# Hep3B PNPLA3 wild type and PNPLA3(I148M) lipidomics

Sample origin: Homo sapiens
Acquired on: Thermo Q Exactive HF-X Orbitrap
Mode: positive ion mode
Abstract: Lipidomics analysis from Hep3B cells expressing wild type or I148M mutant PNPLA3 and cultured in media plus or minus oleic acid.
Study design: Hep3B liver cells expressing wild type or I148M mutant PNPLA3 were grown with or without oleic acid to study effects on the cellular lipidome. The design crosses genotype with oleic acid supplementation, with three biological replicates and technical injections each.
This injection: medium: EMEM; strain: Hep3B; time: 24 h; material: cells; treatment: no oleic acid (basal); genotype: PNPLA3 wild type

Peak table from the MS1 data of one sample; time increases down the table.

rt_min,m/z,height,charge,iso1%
21.74,674.6703,5.9e6,-,-
21.74,725.6874,2.0e6,-,-
21.74,369.3940,2.0e6,-,-
21.74,658.6503,1.9e6,-,-
21.76,1309.2498,7.6e6,1,80
21.76,273.2573,5.8e6,1,20
21.76,219.2104,4.8e6,1,15
21.76,203.1792,4.6e6,1,25
21.76,201.1636,4.2e6,-,-
21.76,221.2260,2.6e6,-,-
21.76,1352.2914,2.4e6,1,105
21.76,214.3786,2.4e6,-,-
21.76,245.2259,2.4e6,-,-
21.76,1331.2275,2.0e6,1,106
21.76,327.3038,2.0e6,-,-
21.76,299.2728,1.9e6,-,-
21.76,737.6954,1.9e6,-,-
21.76,255.2103,1.8e6,-,-
21.76,368.2797,1.6e6,-,-
21.76,681.4830,1.1e6,-,-
21.76,231.2104,7.7e5,-,-
21.77,247.2416,6.4e6,1,19
21.77,229.1949,6.2e6,1,16
21.77,233.2261,5.9e6,1,22
21.77,371.4337,5.3e6,-,-
21.77,367.2853,5.3e6,-,-
21.77,217.1948,4.3e6,1,17
21.77,261.2572,3.7e6,1,22
21.77,205.1948,2.8e6,-,-
21.77,313.2883,2.7e6,-,-
21.77,651.6068,2.3e6,1,57
21.77,285.2572,1.7e6,-,-
21.77,207.2104,1.7e6,-,-
21.77,386.3772,1.7e6,-,-
21.77,219.7603,1.6e6,-,-
21.77,235.2416,1.5e6,-,-
21.77,271.2416,1.5e6,-,-
21.77,372.4463,1.5e6,-,-
21.77,1027.9108,1.3e6,-,-
21.77,314.2919,1.2e6,-,-
21.77,219.6490,1.1e6,-,-
21.77,219.8721,1.1e6,-,-
21.77,219.6546,9.0e5,-,-
21.77,249.2573,8.1e5,-,-
21.79,673.5876,3.0e6,1,54
21.79,218.9776,2.1e6,-,-
21.79,218.8662,1.3e6,-,-
21.79,1005.8570,1.0e6,1,83
21.79,329.8029,6.4e5,-,-
21.80,369.4023,1.7e6,-,-
21.80,219.0891,1.4e6,-,-
21.80,952.8353,6.8e5,-,-
21.80,302.7920,6.6e5,-,-
21.80,384.3255,6.5e5,-,-
21.82,1324.1826,3.7e6,1,98
21.82,1996.8488,1.4e6,-,-
21.82,214.3755,1.3e6,-,-
21.82,724.6597,9.4e5,-,-
21.82,890.8519,7.3e5,-,-
21.83,1943.8178,6.6e6,1,146
21.83,998.9096,2.2e6,1,71
21.83,925.8191,1.5e6,-,-
21.83,391.2835,1.4e6,-,-
21.83,420.3181,1.1e6,-,-
21.85,663.4529,4.3e6,1,45
21.85,1036.9249,3.5e6,1,73
21.85,1277.1952,2.4e6,-,-
21.85,1062.9399,1.8e6,1,67
21.85,1333.2446,1.6e6,-,-
21.85,967.8792,1.1e6,-,-
21.85,739.7028,8.3e5,-,-
21.86,1300.2608,5.2e6,1,90
21.86,864.8372,2.1e6,-,-
21.88,301.2884,1.6e6,-,-
21.88,370.3328,8.7e5,-,-
21.89,1307.2330,7.3e6,1,100
21.89,210.3058,4.0e6,-,-
21.89,1931.8173,3.4e6,1,139
21.89,993.9357,2.9e6,1,84
21.89,210.1943,2.9e6,3,51
21.89,210.4173,2.8e6,-,-
21.89,737.6960,2.1e6,1,54
21.89,210.3123,1.9e6,-,-
21.89,210.2008,1.2e6,3,55
21.89,210.4237,1.1e6,-,-
21.89,1290.2108,1.1e6,1,70
21.89,481.4426,6.3e5,-,-
21.89,686.6540,6.2e5,-,-
21.89,1033.9664,5.8e5,-,-
21.91,1897.7421,6.7e6,1,76
21.91,1272.1541,3.9e6,1,104
21.91,751.6356,2.6e6,1,71
21.91,729.6587,2.5e6,1,48
21.91,680.4797,1.6e6,-,-
21.91,865.8404,1.4e6,-,-
21.91,369.3945,1.3e6,-,-
21.91,1028.9154,9.3e5,-,-
21.91,1997.8564,8.1e5,-,-
21.91,698.6437,6.3e5,-,-
21.91,665.4608,5.9e5,-,-
21.92,1008.8946,2.8e6,1,74
21.93,1010.9095,5.9e6,1,79
21.93,1281.2171,2.0e6,1,99
21.93,1007.8394,1.8e6,1,53
21.93,723.5107,1.2e6,-,-
21.93,1907.8026,1.2e6,-,-
21.93,1397.2785,1.1e6,1,115
21.93,603.5343,1.1e6,-,-
21.93,838.8217,9.6e5,-,-
21.95,991.8635,6.1e6,1,63
21.95,1042.9351,2.4e6,1,61
21.95,969.6600,1.5e6,-,-
21.95,953.2381,1.1e6,-,-
21.97,1016.9199,7.1e6,1,74
21.97,687.6290,6.4e6,1,37
21.97,981.8229,4.8e6,1,82
21.97,577.5183,4.1e6,1,43
21.97,1903.7581,3.9e6,1,141
21.97,1015.9336,1.7e6,-,-
21.97,1929.7712,1.5e6,1,160
21.97,952.2477,1.2e6,-,-
21.97,565.5663,1.0e6,-,-
21.97,970.6771,8.7e5,-,-
21.97,1073.0215,7.7e5,-,-
21.97,424.3631,6.8e5,-,-
21.97,716.5515,5.8e5,-,-
21.98,961.8063,1.8e6,-,-
21.98,240.2190,8.3e5,-,-
21.98,659.5982,8.1e5,-,-
21.98,240.2261,7.3e5,-,-
22.00,661.6122,7.2e6,1,46
22.00,551.5028,2.8e6,1,36
22.00,1877.7407,2.3e6,1,170
22.00,1311.2557,1.3e6,-,-
22.00,371.3678,1.0e6,-,-
22.00,743.6773,6.6e5,-,-
22.00,1326.2039,6.4e5,1,94
22.01,1321.2491,7.3e6,1,91
22.01,876.8003,4.9e6,1,51
22.01,902.8161,4.3e6,1,68
22.01,1295.2343,4.2e6,1,110
22.01,850.7843,2.9e6,1,41
22.01,848.7687,1.9e6,-,-
22.01,633.5812,1.3e6,1,59
22.01,926.5767,1.3e6,-,-
22.01,656.6334,1.2e6,-,-
22.01,875.7890,1.1e6,-,-
22.01,1335.2653,1.1e6,1,119
22.01,1599.4951,1.1e6,1,98
22.01,1959.8478,1.0e6,1,111
22.01,824.7693,9.5e5,-,-
22.01,1626.5125,8.8e5,-,-
22.01,1573.4782,7.7e5,1,143
22.01,853.8028,7.7e5,-,-
22.01,1278.2050,7.1e5,1,82
22.01,637.6236,6.4e5,-,-
22.02,1347.2647,2.8e6,1,124
22.02,1411.2959,1.6e6,1,101
22.02,1063.9466,1.3e6,-,-
22.02,943.2939,1.2e6,-,-
22.02,935.9706,1.1e6,-,-
22.02,713.6547,8.6e5,-,-
22.02,944.3090,7.6e5,-,-
22.02,927.5672,7.3e5,-,-
22.02,793.6253,6.3e5,-,-
22.04,985.8901,5.1e6,-,-
22.04,990.9059,5.1e6,1,62
22.04,955.8082,3.2e6,1,66
22.04,668.6164,1.9e6,-,-
22.04,777.6512,1.7e6,1,79
22.04,1437.3131,1.7e6,1,127
22.04,1689.5432,1.4e6,1,94
22.04,438.3787,1.2e6,-,-
22.04,605.5493,1.2e6,1,59
22.04,496.4205,1.0e6,-,-
22.04,1715.5589,9.8e5,1,118
22.04,383.3302,9.3e5,-,-
22.04,746.5625,8.7e5,-,-
22.04,935.7934,8.2e5,-,-
22.04,1050.9439,6.7e5,-,-
22.05,1851.7257,1.3e6,1,133
22.05,760.5833,1.1e6,-,-
22.05,290.2687,6.3e5,-,-
22.07,703.6541,8.8e5,-,-
22.07,681.5943,7.5e5,1,41
22.08,803.6671,1.0e6,1,60
22.08,512.3006,7.8e5,-,-
22.08,732.5497,7.8e5,-,-
22.10,913.8188,7.3e6,1,70
22.10,635.5968,2.8e6,1,58
22.10,1038.9401,2.5e6,1,77
22.10,607.5658,2.0e6,1,47
22.10,579.5347,1.3e6,1,45
22.10,1825.7098,1.2e6,1,126
22.10,1215.0039,5.8e5,-,-
22.11,964.8894,4.1e6,1,51
22.11,929.7922,2.1e6,1,75
22.11,1005.8841,1.2e6,-,-
22.11,549.4869,9.6e5,1,36
22.11,639.5820,7.8e5,-,-
22.11,1799.6965,7.4e5,1,109
22.13,1024.9262,7.7e5,1,77
22.13,1283.2332,6.0e5,1,116
22.14,1295.2341,3.0e6,1,105
22.14,504.0406,9.0e5,-,-
22.14,523.4721,6.4e5,-,-
22.16,979.8658,3.8e6,1,71
22.16,1030.9369,1.9e6,1,68
22.16,995.8400,1.2e6,1,68
22.16,656.6338,7.7e5,-,-
22.17,1361.2819,1.3e6,1,111
22.17,719.6489,1.0e6,-,-
22.17,675.6270,8.4e5,1,38
22.19,953.8504,2.1e6,1,76
22.19,1004.9213,1.1e6,1,73
22.19,1026.9410,1.1e6,-,-
22.21,1090.9733,1.0e6,1,72
22.21,760.6940,7.6e5,-,-
22.22,918.8841,1.2e6,1,79
22.24,1064.9568,2.3e6,1,69
22.25,942.8851,7.2e5,1,68
22.26,1349.2813,4.1e6,1,92
22.26,1380.2475,3.4e6,1,105
22.26,1047.9825,2.4e6,1,96
22.26,1358.2710,1.4e6,1,120
22.26,752.6910,1.3e6,1,60
22.26,257.2262,1.2e6,-,-
22.26,287.2730,1.1e6,-,-
22.26,215.1794,1.0e6,-,-
22.26,259.2418,1.0e6,-,-
22.26,679.6345,8.9e5,-,-
22.26,229.1951,7.9e5,-,-
22.26,273.2574,7.2e5,-,-
22.26,247.2418,6.7e5,-,-
22.26,233.2263,6.5e5,-,-
22.28,723.6786,1.9e6,1,39
22.28,243.2108,1.5e6,-,-
22.28,273.1847,1.1e6,-,-
22.28,725.6082,7.6e5,-,-
22.28,201.1637,6.9e5,-,-
22.28,1628.5307,6.2e5,1,51
22.28,371.4358,5.8e5,-,-
22.30,892.8685,5.8e6,1,65
22.30,1401.3131,2.3e6,1,122
22.30,722.6809,2.1e6,-,-
22.30,619.6019,1.6e6,1,41
22.30,760.6736,9.6e5,-,-
22.30,285.2421,7.9e5,-,-
22.31,748.6960,5.0e6,1,62
22.31,1036.9264,1.6e6,1,82
22.31,1070.9691,1.6e6,1,77
22.31,1035.8716,9.9e5,1,68
22.31,1693.5746,6.4e5,1,110
22.33,1019.8957,3.8e6,1,72
22.33,1041.9578,3.3e6,1,52
22.33,715.6606,1.7e6,1,58
22.33,593.5864,1.3e6,1,45
22.33,1667.5576,1.1e6,1,101
22.33,927.8330,8.7e5,1,57
22.33,998.0796,8.3e5,-,-
22.33,468.3893,7.8e5,-,-
22.34,1044.9517,5.2e6,1,85
22.34,1009.8555,3.4e6,1,79
22.34,1038.9401,3.2e6,1,82
22.34,1031.9764,1.0e6,1,53
22.34,979.9003,7.5e5,-,-
22.34,605.5491,6.1e5,-,-
22.36,866.8528,2.6e6,1,59
22.36,577.5184,2.1e6,-,-
22.36,1959.8220,1.2e6,1,151
22.36,989.8089,9.7e5,-,-
22.36,1746.6083,6.1e5,-,-
22.37,689.6434,2.8e6,1,64
22.37,661.6126,8.7e5,-,-
22.37,779.6669,8.4e5,-,-
22.37,214.3764,7.5e5,-,-
22.37,1647.4994,6.7e5,-,-
22.37,579.5339,6.2e5,-,-
22.38,1427.3267,2.6e6,1,140
22.38,551.5032,1.1e6,-,-
22.38,1364.3012,8.0e5,-,-
22.38,672.5251,7.4e5,1,41
22.38,408.3680,7.3e5,-,-
22.38,822.7537,6.7e5,-,-
22.40,1328.2181,3.2e6,1,111
22.40,1616.5299,1.5e6,-,-
22.40,215.1793,1.1e6,-,-
22.40,1453.3448,1.0e6,1,105
22.40,383.3666,9.8e5,1,42
22.40,247.2417,8.7e5,-,-
22.40,273.2574,8.0e5,-,-
22.40,1021.9573,7.7e5,1,92
22.40,1380.2971,7.1e5,-,-
22.40,233.2261,6.9e5,-,-
22.40,217.1947,6.4e5,-,-
22.40,371.4346,6.2e5,-,-
22.40,203.1792,6.0e5,-,-
22.40,367.2850,5.8e5,-,-
22.41,1306.2380,5.6e6,1,87
22.41,419.3151,3.6e6,-,-
22.41,1980.8374,1.7e6,1,159
22.41,243.2107,1.5e6,-,-
22.41,257.2261,1.4e6,-,-
22.41,287.2730,1.3e6,-,-
22.41,259.2418,1.2e6,-,-
22.41,1005.8555,1.1e6,-,-
22.41,1641.5405,9.5e5,1,117
22.41,219.6496,7.6e5,-,-
22.41,229.1949,7.5e5,-,-
22.41,737.6964,7.4e5,1,53
22.41,201.1636,7.0e5,-,-
22.43,746.6580,3.8e6,1,26
22.43,338.3414,1.3e6,1,32
22.43,313.1430,1.3e6,1,29
22.43,707.6051,1.1e6,-,-
22.43,603.5341,9.1e5,1,41
22.43,256.2633,8.0e5,-,-
22.43,739.5727,7.4e5,-,-
22.45,1012.9255,2.5e6,1,95
22.45,1615.5260,1.5e6,-,-
22.45,962.7940,1.4e6,-,-
22.45,1617.5342,9.9e5,1,56
22.45,1363.2952,9.4e5,-,-
22.46,971.7054,8.7e5,-,-
22.46,954.2374,8.5e5,-,-
22.46,1933.8043,6.6e5,1,156
22.46,955.2253,6.2e5,-,-
22.46,1620.4812,6.1e5,1,91
22.48,1018.9360,6.9e6,1,77
22.48,577.5186,3.1e6,1,39
22.48,1907.7896,2.0e6,1,117
22.48,214.3800,7.5e5,-,-
22.48,708.6086,6.4e5,-,-
22.48,1066.9723,6.3e5,1,88
22.49,972.7237,6.3e5,-,-
22.50,1028.9598,4.3e6,1,94
22.50,663.6281,3.5e6,1,49
22.50,906.8852,1.1e6,1,70
22.50,1881.7724,1.1e6,1,119
22.50,1027.9110,9.4e5,-,-
22.50,537.5351,8.3e5,-,-
22.52,710.6813,6.4e5,1,73
22.52,1629.5395,6.0e5,1,106
22.52,945.3373,5.8e5,-,-
22.53,992.9206,4.0e6,1,66
22.53,957.8245,2.2e6,1,67
22.53,551.5030,1.6e6,1,40
22.55,826.7429,2.4e6,1,65
22.55,1008.9002,8.8e5,-,-
22.55,1007.8990,8.2e5,-,-
22.58,1172.9583,6.0e5,1,70
22.59,996.9303,7.1e5,1,70
22.61,760.6897,7.1e5,-,-
22.61,1283.0693,6.8e5,1,94
22.62,998.8927,1.7e6,1,73
22.67,946.9152,1.1e6,1,90
22.68,750.7119,2.7e6,1,56
22.68,1483.3893,1.1e6,1,120
22.68,1047.9275,5.9e5,1,53
22.70,1042.9736,7.1e6,1,80
22.70,981.8826,1.9e6,1,70
22.70,1032.9519,9.1e5,1,72
22.70,1263.1862,9.0e5,1,95
22.70,997.8554,6.1e5,-,-
22.73,647.6331,1.6e6,1,50
22.73,925.8549,7.8e5,1,71
22.76,1212.9887,2.0e6,1,86
22.76,955.8666,8.6e5,1,64
22.78,752.7127,6.2e5,-,-
22.79,1436.3099,1.5e6,1,122
22.79,780.7222,7.5e5,1,60
22.79,1066.9726,7.4e5,1,88
22.79,1076.0134,6.7e5,1,86
22.81,894.8840,3.0e6,1,57
22.81,621.6187,1.8e6,1,38
22.82,776.7273,1.8e6,1,66
22.82,750.7117,1.5e6,-,-
22.82,1457.3742,1.2e6,1,133
22.82,1483.3893,7.5e5,1,98
22.87,725.6875,1.3e6,-,-
22.88,1021.9127,2.4e6,1,75
22.88,1072.9829,1.1e6,1,85
22.88,802.7417,7.6e5,1,57
22.88,1037.8874,7.0e5,1,97
22.88,1040.9563,6.3e5,1,89
22.91,1057.9914,6.2e5,1,70
22.93,995.8971,7.0e6,1,70
22.93,1046.9678,3.5e6,1,69
22.93,1011.8690,2.3e6,1,65
22.93,1032.9840,9.5e5,1,74
22.93,717.6725,8.1e5,1,57
22.93,828.7577,5.8e5,1,79
22.94,577.5186,8.8e5,1,45
22.96,663.6393,7.4e5,-,-
22.97,1030.9735,1.5e6,1,93
22.97,691.6598,1.1e6,1,46
22.97,934.9152,9.3e5,1,67
22.99,1379.3276,2.1e6,1,100
23.00,969.8819,4.7e6,1,69
23.00,1020.9520,2.3e6,1,75
